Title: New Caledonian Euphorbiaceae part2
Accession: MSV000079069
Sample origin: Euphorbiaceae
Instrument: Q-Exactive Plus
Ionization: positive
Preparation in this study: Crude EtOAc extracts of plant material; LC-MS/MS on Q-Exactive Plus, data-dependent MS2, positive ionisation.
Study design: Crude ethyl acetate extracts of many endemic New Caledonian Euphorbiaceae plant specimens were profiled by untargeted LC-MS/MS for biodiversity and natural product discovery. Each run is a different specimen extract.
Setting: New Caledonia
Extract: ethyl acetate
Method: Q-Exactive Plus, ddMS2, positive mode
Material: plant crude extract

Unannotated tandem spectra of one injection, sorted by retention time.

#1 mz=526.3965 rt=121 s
114.092 Th, 100; 227.175 Th, 21; 228.159 Th, 18; 209.165 Th, 8; 244.202 Th, 8; 341.242 Th, 8; 340.259 Th, 7; 357.285 Th, 6; 226.191 Th, 5; 131.118 Th, 5; 96.081 Th, 5; 322.248 Th, 4; 339.275 Th, 4; 115.095 Th, 3; 113.108 Th, 3

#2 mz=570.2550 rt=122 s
249.112 Th, 100; 114.092 Th, 20; 65.090 Th, 11; 250.116 Th, 9; 65.093 Th, 3

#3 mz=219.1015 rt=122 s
189.091 Th, 100; 174.067 Th, 47; 219.101 Th, 43; 201.091 Th, 41; 159.080 Th, 32; 131.085 Th, 30; 157.065 Th, 23; 159.006 Th, 19; 141.070 Th, 15; 169.064 Th, 14; 134.956 Th, 13; 129.070 Th, 13; 175.075 Th, 12; 192.962 Th, 12; 190.094 Th, 12; 186.067 Th, 12; 150.951 Th, 10; 64.054 Th, 9; 157.011 Th, 9; 158.072 Th, 7; 95.086 Th, 6; 191.107 Th, 6; 170.072 Th, 5; 145.101 Th, 5; 187.075 Th, 5; 159.117 Th, 5; 107.086 Th, 5; 105.070 Th, 5; 201.163 Th, 5; 61.011 Th, 4; 163.112 Th, 4; 152.967 Th, 4; 121.101 Th, 4; 81.070 Th, 4; 161.096 Th, 4; 163.075 Th, 4

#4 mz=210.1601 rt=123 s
142.097 Th, 100; 69.070 Th, 22; 210.160 Th, 11; 143.101 Th, 4; 86.035 Th, 4

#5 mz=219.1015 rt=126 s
189.091 Th, 100; 174.067 Th, 45; 219.101 Th, 41; 201.091 Th, 37; 159.080 Th, 27; 131.086 Th, 27; 159.006 Th, 21; 157.065 Th, 20; 141.070 Th, 17; 192.962 Th, 16; 169.065 Th, 14; 129.070 Th, 13; 186.068 Th, 12; 175.074 Th, 11; 190.094 Th, 11; 157.011 Th, 11; 134.956 Th, 10; 158.073 Th, 8; 163.112 Th, 8; 95.086 Th, 8; 159.117 Th, 7; 145.101 Th, 7; 150.951 Th, 7; 81.070 Th, 7; 170.072 Th, 7; 191.107 Th, 6; 107.086 Th, 6; 109.101 Th, 6; 152.967 Th, 6; 149.096 Th, 6; 61.011 Th, 6; 201.163 Th, 5; 135.080 Th, 5; 105.070 Th, 5; 69.070 Th, 5; 135.117 Th, 5

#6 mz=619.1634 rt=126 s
231.047 Th, 100; 105.034 Th, 18; 289.068 Th, 9; 123.044 Th, 5

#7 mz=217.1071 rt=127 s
155.070 Th, 100; 111.044 Th, 67; 173.081 Th, 44; 217.107 Th, 21; 83.050 Th, 18; 157.011 Th, 17; 101.060 Th, 14; 55.055 Th, 10; 89.060 Th, 9; 156.073 Th, 7; 127.075 Th, 7; 129.055 Th, 6; 87.044 Th, 5; 89.024 Th, 4; 85.065 Th, 4; 112.048 Th, 3; 174.084 Th, 3; 83.086 Th, 3

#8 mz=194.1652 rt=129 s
126.103 Th, 100; 194.165 Th, 24; 69.070 Th, 17; 84.056 Th, 7; 127.106 Th, 4; 166.995 Th, 3

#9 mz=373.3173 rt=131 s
114.092 Th, 100; 294.955 Th, 41; 225.886 Th, 11; 244.202 Th, 9; 227.175 Th, 8; 131.118 Th, 5; 65.895 Th, 4; 294.986 Th, 4; 228.159 Th, 3; 65.892 Th, 3; 79.022 Th, 3

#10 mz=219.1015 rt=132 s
189.091 Th, 100; 174.067 Th, 44; 201.091 Th, 40; 219.101 Th, 39; 159.080 Th, 30; 131.086 Th, 28; 157.065 Th, 19; 159.006 Th, 18; 141.070 Th, 17; 169.064 Th, 14; 129.070 Th, 14; 134.956 Th, 13; 186.067 Th, 12; 175.075 Th, 11; 192.962 Th, 11; 150.951 Th, 10; 190.094 Th, 10; 158.072 Th, 9; 201.163 Th, 7; 157.011 Th, 7; 95.086 Th, 7; 191.106 Th, 7; 202.094 Th, 6; 163.112 Th, 6; 170.072 Th, 6; 119.086 Th, 5; 145.101 Th, 5; 159.117 Th, 5; 135.080 Th, 5; 152.967 Th, 5; 161.132 Th, 5; 149.096 Th, 5; 81.070 Th, 4; 161.096 Th, 4; 107.086 Th, 4; 121.101 Th, 4

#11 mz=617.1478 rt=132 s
229.032 Th, 100; 105.034 Th, 35; 289.068 Th, 20; 123.044 Th, 18; 249.076 Th, 6; 145.026 Th, 5; 230.035 Th, 4; 109.028 Th, 4; 193.011 Th, 4; 97.029 Th, 4; 127.039 Th, 4; 411.105 Th, 4

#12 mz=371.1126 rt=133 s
105.034 Th, 100; 123.044 Th, 10; 189.055 Th, 10; 161.060 Th, 9; 85.029 Th, 6; 213.055 Th, 6; 185.060 Th, 6; 177.055 Th, 6; 159.044 Th, 5; 175.075 Th, 5; 203.070 Th, 4; 106.037 Th, 4; 55.019 Th, 4; 137.059 Th, 4; 149.060 Th, 4; 147.044 Th, 3; 187.039 Th, 3; 157.065 Th, 3

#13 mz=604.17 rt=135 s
215.053 Th, 100; 105.034 Th, 11; 216.056 Th, 10; 123.044 Th, 6; 289.068 Th, 6; 145.026 Th, 4

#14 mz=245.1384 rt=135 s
97.102 Th, 100; 125.096 Th, 95; 83.086 Th, 37; 55.055 Th, 28; 107.086 Th, 24; 57.034 Th, 21; 189.112 Th, 19; 67.055 Th, 15; 135.044 Th, 12; 171.102 Th, 11; 199.076 Th, 11; 79.055 Th, 9; 227.070 Th, 9; 245.138 Th, 8; 135.080 Th, 8; 69.034 Th, 8; 81.070 Th, 8; 98.105 Th, 6; 93.070 Th, 6; 126.100 Th, 6; 185.964 Th, 6; 107.049 Th, 5; 153.091 Th, 5; 123.045 Th, 5; 69.071 Th, 5; 110.036 Th, 5; 109.102 Th, 4; 167.954 Th, 4; 143.107 Th, 4; 64.906 Th, 3; 55.018 Th, 3

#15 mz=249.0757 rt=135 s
81.034 Th, 100; 105.034 Th, 92; 109.029 Th, 41; 69.034 Th, 21; 249.076 Th, 10; 99.044 Th, 7; 53.039 Th, 6; 161.060 Th, 6; 123.044 Th, 6; 97.029 Th, 6; 106.037 Th, 5; 127.039 Th, 4; 82.037 Th, 4; 185.060 Th, 4; 71.050 Th, 3

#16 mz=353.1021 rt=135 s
105.034 Th, 100; 161.060 Th, 29; 231.065 Th, 16; 187.039 Th, 15; 203.070 Th, 13; 71.013 Th, 9; 185.060 Th, 9; 213.055 Th, 7; 160.052 Th, 6; 106.037 Th, 4; 175.075 Th, 3

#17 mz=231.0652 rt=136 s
105.034 Th, 100; 185.060 Th, 32; 161.060 Th, 30; 231.065 Th, 29; 213.055 Th, 25; 203.070 Th, 18; 109.029 Th, 17; 55.019 Th, 17; 175.076 Th, 13; 71.013 Th, 10; 81.034 Th, 9; 157.065 Th, 7; 129.070 Th, 6; 189.055 Th, 6; 160.052 Th, 4; 106.037 Th, 4; 186.063 Th, 4; 214.058 Th, 3; 147.080 Th, 3

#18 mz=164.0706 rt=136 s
164.071 Th, 100; 123.044 Th, 64; 105.034 Th, 17; 137.060 Th, 15; 84.960 Th, 6; 124.048 Th, 3; 113.964 Th, 2; 135.044 Th, 2

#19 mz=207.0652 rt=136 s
105.034 Th, 100; 85.029 Th, 17; 123.044 Th, 12; 161.060 Th, 10; 177.055 Th, 10; 57.034 Th, 10; 79.055 Th, 9; 149.060 Th, 7; 106.037 Th, 6; 207.065 Th, 5; 184.969 Th, 5

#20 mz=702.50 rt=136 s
702.496 Th, 100; 64.298 Th, 2

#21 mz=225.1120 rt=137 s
225.112 Th, 100; 165.091 Th, 12; 179.107 Th, 4; 99.044 Th, 4; 109.065 Th, 3; 165.007 Th, 2; 161.096 Th, 2; 152.083 Th, 1; 119.086 Th, 1; 207.102 Th, 1; 137.096 Th, 1; 135.044 Th, 1; 166.095 Th, 1; 147.080 Th, 1; 151.112 Th, 1; 81.070 Th, 1

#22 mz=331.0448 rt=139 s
299.018 Th, 100; 331.045 Th, 52; 316.021 Th, 51; 271.024 Th, 14; 300.022 Th, 11; 114.092 Th, 5; 317.024 Th, 5

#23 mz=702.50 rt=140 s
702.496 Th, 100; 63.935 Th, 10; 105.034 Th, 1; 214.229 Th, 1; 296.125 Th, 1

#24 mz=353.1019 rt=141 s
105.034 Th, 100; 161.060 Th, 30; 231.065 Th, 15; 187.039 Th, 15; 203.070 Th, 13; 71.013 Th, 10; 185.060 Th, 9; 213.055 Th, 7; 160.052 Th, 5; 106.037 Th, 4; 175.075 Th, 4

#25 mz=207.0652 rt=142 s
105.034 Th, 100; 85.029 Th, 15; 177.055 Th, 12; 123.044 Th, 11; 161.060 Th, 10; 57.034 Th, 9; 149.060 Th, 8; 79.055 Th, 8; 106.037 Th, 5; 207.065 Th, 4; 184.969 Th, 3

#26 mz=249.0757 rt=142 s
81.034 Th, 100; 105.034 Th, 91; 109.029 Th, 43; 69.034 Th, 23; 161.060 Th, 22; 249.076 Th, 13; 185.060 Th, 10; 175.075 Th, 8; 123.044 Th, 8; 53.039 Th, 7; 213.055 Th, 7; 99.044 Th, 6; 203.070 Th, 6; 106.037 Th, 5; 231.065 Th, 5; 149.060 Th, 5; 177.055 Th, 5; 71.050 Th, 4; 97.029 Th, 4; 55.019 Th, 4; 82.037 Th, 4; 163.075 Th, 4; 157.065 Th, 3; 147.044 Th, 3; 127.039 Th, 3

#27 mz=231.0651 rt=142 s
105.034 Th, 100; 185.060 Th, 87; 161.060 Th, 83; 213.055 Th, 69; 231.065 Th, 50; 55.019 Th, 46; 203.070 Th, 46; 175.075 Th, 39; 71.013 Th, 28; 157.065 Th, 19; 85.980 Th, 17; 109.029 Th, 15; 189.054 Th, 15; 129.070 Th, 15; 147.080 Th, 12; 160.052 Th, 12; 123.044 Th, 10; 81.034 Th, 8; 214.058 Th, 8; 186.064 Th, 8; 67.018 Th, 7; 159.044 Th, 6; 105.070 Th, 6; 204.073 Th, 6; 163.039 Th, 6; 147.044 Th, 5; 106.037 Th, 5; 135.044 Th, 5; 133.065 Th, 4; 162.063 Th, 4; 171.044 Th, 4; 187.039 Th, 4; 141.070 Th, 4; 173.060 Th, 4; 201.054 Th, 4; 131.086 Th, 4

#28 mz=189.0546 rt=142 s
189.055 Th, 100; 161.060 Th, 49; 133.065 Th, 21; 105.070 Th, 15; 105.034 Th, 13; 115.054 Th, 8; 160.052 Th, 7; 91.055 Th, 4; 162.063 Th, 4; 64.056 Th, 3; 55.019 Th, 2; 143.049 Th, 2; 133.101 Th, 2; 119.086 Th, 2; 144.947 Th, 2; 134.068 Th, 2

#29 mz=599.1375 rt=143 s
211.021 Th, 100; 105.034 Th, 38; 289.068 Th, 26; 123.044 Th, 21; 249.076 Th, 10; 109.029 Th, 6; 212.025 Th, 5; 127.039 Th, 4; 145.026 Th, 4; 97.029 Th, 4; 81.034 Th, 4; 114.092 Th, 4; 63.883 Th, 3

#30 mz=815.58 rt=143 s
814.578 Th, 100; 815.581 Th, 94

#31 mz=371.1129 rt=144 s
105.034 Th, 100; 189.054 Th, 10; 123.044 Th, 10; 161.060 Th, 9; 185.060 Th, 7; 213.054 Th, 6; 85.029 Th, 6; 175.075 Th, 6; 106.037 Th, 6; 177.054 Th, 5; 203.070 Th, 5; 159.044 Th, 5; 147.044 Th, 4; 187.039 Th, 4; 55.019 Th, 4; 149.060 Th, 4; 207.065 Th, 3; 137.060 Th, 3

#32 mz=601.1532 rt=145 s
213.037 Th, 100; 105.034 Th, 21; 289.068 Th, 17; 123.044 Th, 13; 177.016 Th, 11; 249.077 Th, 5; 411.107 Th, 4; 145.026 Th, 4; 109.029 Th, 4; 214.041 Th, 4; 429.113 Th, 4; 601.148 Th, 3

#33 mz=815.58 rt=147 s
815.580 Th, 100; 605.228 Th, 1; 335.035 Th, 1; 392.462 Th, 1; 236.912 Th, 1; 75.900 Th, 1

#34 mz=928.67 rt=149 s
928.664 Th, 100; 927.661 Th, 93

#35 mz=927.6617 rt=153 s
927.661 Th, 100; 64.458 Th, 3

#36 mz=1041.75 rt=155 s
1041.748 Th, 100; 1040.745 Th, 85

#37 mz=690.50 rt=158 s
690.496 Th, 100; 114.091 Th, 4; 632.939 Th, 1; 622.500 Th, 1; 87.911 Th, 1; 433.377 Th, 1; 445.072 Th, 1

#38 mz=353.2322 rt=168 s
151.075 Th, 100; 105.034 Th, 72; 107.086 Th, 24; 95.086 Th, 18; 121.101 Th, 17; 161.096 Th, 16; 125.059 Th, 15; 119.085 Th, 14; 179.107 Th, 14; 145.101 Th, 14; 161.132 Th, 13; 114.091 Th, 12; 123.080 Th, 12; 135.080 Th, 11; 161.059 Th, 7; 93.070 Th, 7; 147.117 Th, 7; 299.199 Th, 7; 105.070 Th, 6; 135.117 Th, 6; 187.039 Th, 6; 177.091 Th, 6; 271.204 Th, 6; 257.190 Th, 6; 133.101 Th, 6; 159.117 Th, 6; 163.111 Th, 6; 137.059 Th, 6; 69.070 Th, 5; 152.079 Th, 5; 173.132 Th, 5; 109.101 Th, 5; 81.070 Th, 5; 253.194 Th, 5; 197.133 Th, 5; 111.080 Th, 5

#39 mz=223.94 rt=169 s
205.086 Th, 100; 62.019 Th, 50; 177.091 Th, 33; 206.089 Th, 18; 165.006 Th, 14; 155.974 Th, 13; 63.982 Th, 11; 210.052 Th, 11; 177.957 Th, 8; 71.930 Th, 7; 165.054 Th, 7; 93.070 Th, 6; 118.925 Th, 6; 90.948 Th, 5; 178.094 Th, 5; 55.935 Th, 5; 61.011 Th, 5; 137.011 Th, 5; 72.938 Th, 4; 121.065 Th, 4; 134.956 Th, 4; 150.951 Th, 3; 159.945 Th, 3

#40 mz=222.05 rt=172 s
222.047 Th, 100; 163.039 Th, 79; 206.021 Th, 46; 107.049 Th, 20; 135.044 Th, 17; 193.049 Th, 16; 164.042 Th, 14; 205.086 Th, 11; 207.024 Th, 9; 165.055 Th, 7; 63.942 Th, 5; 177.090 Th, 4; 194.053 Th, 4; 108.053 Th, 3; 133.028 Th, 2
